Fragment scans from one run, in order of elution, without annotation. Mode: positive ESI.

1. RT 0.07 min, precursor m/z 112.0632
70.942:9 71.941:5 72.937:100 88.004:4 88.952:4 89.002:5 90.948:42 97.010:3 98.007:4 108.958:9

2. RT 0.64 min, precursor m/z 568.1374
97.028:12 130.052:11 131.047:7 136.040:12 136.062:100 152.057:10 177.033:45 231.043:17 243.047:8 421.092:7

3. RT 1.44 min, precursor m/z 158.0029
55.935:28 97.008:35 106.992:34 113.964:24 125.003:100 128.951:32 131.974:15 135.946:16 146.961:28 153.956:14

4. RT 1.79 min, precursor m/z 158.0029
55.935:24 97.008:35 106.992:35 113.964:12 125.003:100 128.951:28 131.975:10 135.946:15 146.961:25 153.956:13

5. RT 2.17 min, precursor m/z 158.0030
55.935:24 97.008:39 106.992:35 113.964:10 125.003:100 128.951:29 131.974:8 135.946:14 146.962:23 153.956:11

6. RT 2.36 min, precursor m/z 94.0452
56.966:2 62.025:4 64.955:2 67.055:8 71.029:100 72.028:19 80.035:30 81.034:2

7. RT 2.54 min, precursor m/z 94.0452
67.055:4 71.029:100 72.028:14 72.031:2 80.034:28 81.034:5

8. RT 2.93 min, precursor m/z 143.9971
62.929:13 79.018:11 84.960:45 88.023:9 97.008:7 102.970:12 103.956:7 120.981:7 121.966:100 122.019:92

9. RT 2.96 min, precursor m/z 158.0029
55.935:26 97.008:40 106.992:36 113.964:10 125.003:100 128.951:28 131.975:10 135.946:14 146.961:27 153.956:13

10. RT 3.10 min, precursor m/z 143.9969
62.929:13 79.018:4 84.960:41 97.008:7 102.970:11 103.956:7 120.024:5 120.981:6 121.966:100 122.019:81

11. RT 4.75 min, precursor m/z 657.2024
498.150:4 499.156:2 557.164:34 558.166:14 559.182:2 616.177:100 617.179:51 618.182:8

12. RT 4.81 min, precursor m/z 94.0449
67.055:4 71.029:100 72.028:19 80.035:36 81.034:5

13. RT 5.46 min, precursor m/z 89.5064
55.935:5 57.935:6 72.937:37 74.998:3 77.999:5 86.006:3 87.004:100 88.004:35

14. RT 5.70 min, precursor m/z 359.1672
67.055:7 69.070:7 81.070:10 82.065:9 95.086:12 165.002:11 189.007:7 229.036:8 357.150:10 359.167:100

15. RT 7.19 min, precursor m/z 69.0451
55.042:1 69.045:100

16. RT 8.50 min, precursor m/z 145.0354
84.960:27 97.008:9 102.970:8 118.968:14 119.976:5 120.981:5 121.966:31 122.019:100 123.966:10 124.015:4

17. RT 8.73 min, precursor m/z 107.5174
67.055:3 67.935:24 72.938:5 77.002:5 85.007:5 86.006:100 88.005:9 95.012:16 97.009:15

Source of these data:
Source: Mus musculus
Mass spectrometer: Q-Exactive
Preparation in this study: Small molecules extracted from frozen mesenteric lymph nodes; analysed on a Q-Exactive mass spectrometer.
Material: mesenteric lymph node
Medium: high-fat diet
Genotype: LDLR knockout
Dataset: Mouse Mesenteric Lymph Node Metabolites
MassIVE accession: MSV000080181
